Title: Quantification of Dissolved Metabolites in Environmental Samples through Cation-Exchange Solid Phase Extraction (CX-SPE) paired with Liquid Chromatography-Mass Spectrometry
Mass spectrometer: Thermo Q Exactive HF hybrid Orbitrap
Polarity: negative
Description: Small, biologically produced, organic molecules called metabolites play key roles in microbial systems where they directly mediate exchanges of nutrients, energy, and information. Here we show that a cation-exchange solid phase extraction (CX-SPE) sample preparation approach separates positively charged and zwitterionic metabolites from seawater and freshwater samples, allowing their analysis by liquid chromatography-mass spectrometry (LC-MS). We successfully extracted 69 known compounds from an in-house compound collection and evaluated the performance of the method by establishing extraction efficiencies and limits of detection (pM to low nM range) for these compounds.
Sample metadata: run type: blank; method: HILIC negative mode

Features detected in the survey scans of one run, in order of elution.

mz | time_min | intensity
170.082 | 7.59 | 3.7e4
269.249 | 7.59 | 3.5e4
61.002 | 7.60 | 2.3e5
292.892 | 7.60 | 5.4e4
209.934 | 7.60 | 5.0e4
233.924 | 7.63 | 5.8e4
61.017 | 7.65 | 2.3e5
164.035 | 7.65 | 1.1e5
212.016 | 7.65 | 7.0e4
310.903 | 7.65 | 5.9e4
123.067 | 7.65 | 5.3e4
119.034 | 7.66 | 1.2e5
128.034 | 7.66 | 9.5e4
228.070 | 7.66 | 5.3e4
250.948 | 7.66 | 4.6e4
174.961 | 7.66 | 4.1e4
174.954 | 7.68 | 1.4e5
78.973 | 7.68 | 5.9e4
107.037 | 7.68 | 4.6e4
286.913 | 7.70 | 2.3e5
210.932 | 7.70 | 2.1e5
94.992 | 7.70 | 6.8e4
61.998 | 7.70 | 6.6e4
230.105 | 7.70 | 3.9e4
201.089 | 7.70 | 3.5e4
122.035 | 7.71 | 1.9e5
137.046 | 7.71 | 4.5e4
151.051 | 7.71 | 3.5e4
66.009 | 7.73 | 2.8e5
65.997 | 7.73 | 2.6e5
108.019 | 7.73 | 1.5e5
257.939 | 7.73 | 1.2e5
194.940 | 7.73 | 8.6e4
76.987 | 7.73 | 7.5e4
146.054 | 7.73 | 5.1e4
94.040 | 7.73 | 4.9e4
379.138 | 7.73 | 4.6e4
199.073 | 7.73 | 4.3e4
151.062 | 7.73 | 4.0e4
109.051 | 7.73 | 4.0e4
95.028 | 7.73 | 3.8e4
124.001 | 7.73 | 3.5e4
288.910 | 7.74 | 9.0e4
173.957 | 7.76 | 2.4e5
366.036 | 7.76 | 3.8e4
207.050 | 7.76 | 3.6e4
113.060 | 7.76 | 3.6e4
154.959 | 7.76 | 3.4e4
195.051 | 7.78 | 7.6e4
104.024 | 7.78 | 5.9e4
158.046 | 7.78 | 4.4e4
204.089 | 7.78 | 3.6e4
237.090 | 7.78 | 3.6e4
193.050 | 7.78 | 3.6e4
167.053 | 7.79 | 1.3e5
155.946 | 7.81 | 9.8e4
94.997 | 7.81 | 5.5e4
215.093 | 7.81 | 3.8e4
141.001 | 7.82 | 1.5e5
176.817 | 7.82 | 8.6e4
213.784 | 7.84 | 4.2e4
165.894 | 7.85 | 7.6e4
163.896 | 7.85 | 6.1e4
212.878 | 7.85 | 6.1e4
133.065 | 7.85 | 3.5e4
259.732 | 7.87 | 1.3e5
257.734 | 7.87 | 1.3e5
314.850 | 7.87 | 4.8e4
122.035 | 7.89 | 1.4e5
61.027 | 7.89 | 7.2e4
410.837 | 7.89 | 6.1e4
124.001 | 7.89 | 4.5e4
408.840 | 7.90 | 6.2e4
61.011 | 7.90 | 3.4e4
261.729 | 7.92 | 5.1e4
143.070 | 7.92 | 4.1e4
198.078 | 7.97 | 2.7e5
177.078 | 7.97 | 2.7e5
172.062 | 7.97 | 2.6e5
146.072 | 7.97 | 2.5e5
202.073 | 7.97 | 2.3e5
144.056 | 7.97 | 2.2e5
201.078 | 7.97 | 2.1e5
184.062 | 7.97 | 1.9e5
149.046 | 7.97 | 1.9e5
104.024 | 7.97 | 1.8e5
185.083 | 7.97 | 1.7e5
210.079 | 7.97 | 1.6e5
216.089 | 7.97 | 1.5e5
119.024 | 7.97 | 1.4e5
239.106 | 7.97 | 1.2e5
160.051 | 7.97 | 1.1e5
116.024 | 7.97 | 1.1e5
88.003 | 7.97 | 7.7e4
87.019 | 7.97 | 6.5e4
156.056 | 7.97 | 5.9e4
115.050 | 7.97 | 4.4e4
101.035 | 7.97 | 3.9e4
91.039 | 7.97 | 3.7e4
89.023 | 7.98 | 1.7e5
80.877 | 8.00 | 1.2e5
281.249 | 8.00 | 7.6e4
95.984 | 8.00 | 5.4e4
61.027 | 8.00 | 5.1e4
167.053 | 8.01 | 1.5e5
64.000 | 8.01 | 7.8e4
393.913 | 8.01 | 6.5e4
165.040 | 8.01 | 3.6e4
61.002 | 8.03 | 1.9e5
61.116 | 8.03 | 1.8e5
269.961 | 8.03 | 1.4e5
89.013 | 8.03 | 1.0e5
157.011 | 8.03 | 7.2e4
394.818 | 8.03 | 7.1e4
356.859 | 8.03 | 6.9e4
390.822 | 8.04 | 1.3e5
118.910 | 8.04 | 1.2e5
226.761 | 8.04 | 8.5e4
171.847 | 8.04 | 5.7e4
165.077 | 8.04 | 5.5e4
461.130 | 8.04 | 4.8e4
299.686 | 8.06 | 2.8e5
203.903 | 8.06 | 5.7e4
293.008 | 8.06 | 5.3e4
167.053 | 8.07 | 1.7e5
80.902 | 8.07 | 1.6e5
256.879 | 8.07 | 1.3e5
212.018 | 8.07 | 6.7e4
94.962 | 8.07 | 5.4e4
286.731 | 8.07 | 3.4e4
180.842 | 8.09 | 2.6e5
61.116 | 8.09 | 1.8e5
376.867 | 8.09 | 1.7e5
374.869 | 8.09 | 1.5e5
307.678 | 8.09 | 1.2e5
120.908 | 8.09 | 1.1e5
61.036 | 8.09 | 7.6e4
143.920 | 8.09 | 6.8e4
206.163 | 8.09 | 6.0e4
161.083 | 8.09 | 5.7e4
337.331 | 8.09 | 4.6e4
233.932 | 8.09 | 4.5e4
164.899 | 8.09 | 4.0e4
360.872 | 8.11 | 2.6e5
61.027 | 8.11 | 1.1e5
215.010 | 8.11 | 1.0e5
134.972 | 8.11 | 6.9e4
227.057 | 8.11 | 6.5e4
447.733 | 8.11 | 5.4e4
107.037 | 8.11 | 5.2e4
110.043 | 8.12 | 4.7e4
233.155 | 8.12 | 4.6e4
80.930 | 8.14 | 1.4e5
80.954 | 8.14 | 1.0e5
267.963 | 8.14 | 1.0e5
78.954 | 8.14 | 9.9e4
178.844 | 8.15 | 2.6e5
169.849 | 8.15 | 2.2e5
80.929 | 8.15 | 1.6e5
78.931 | 8.15 | 1.3e5
205.901 | 8.15 | 1.1e5
176.904 | 8.15 | 1.0e5
212.132 | 8.15 | 8.3e4
162.901 | 8.15 | 6.5e4
375.870 | 8.15 | 5.9e4
117.091 | 8.15 | 5.4e4
167.851 | 8.17 | 1.7e5
253.884 | 8.18 | 1.7e5
94.913 | 8.18 | 8.1e4
358.856 | 8.18 | 8.0e4
392.820 | 8.20 | 2.0e5
96.911 | 8.20 | 7.9e4
80.727 | 8.20 | 6.3e4
78.736 | 8.20 | 4.0e4
227.052 | 8.22 | 9.7e4
445.735 | 8.22 | 8.3e4
304.681 | 8.22 | 6.3e4
473.283 | 8.22 | 5.4e4
61.009 | 8.22 | 5.3e4
147.019 | 8.22 | 4.9e4
285.272 | 8.22 | 4.2e4
257.240 | 8.22 | 4.2e4
61.017 | 8.23 | 2.7e5
354.878 | 8.23 | 2.5e5
255.882 | 8.23 | 2.1e5
167.053 | 8.23 | 1.6e5
78.881 | 8.23 | 1.1e5
61.027 | 8.23 | 9.5e4
78.905 | 8.23 | 8.7e4
171.847 | 8.23 | 7.7e4
212.236 | 8.23 | 4.6e4
94.931 | 8.23 | 4.5e4
174.906 | 8.25 | 9.2e4
171.102 | 8.26 | 4.7e4
139.975 | 8.28 | 3.8e4
193.073 | 8.28 | 3.4e4
212.878 | 8.29 | 5.7e4
168.058 | 8.31 | 1.5e5
146.024 | 8.31 | 5.6e4
212.132 | 8.32 | 7.0e4
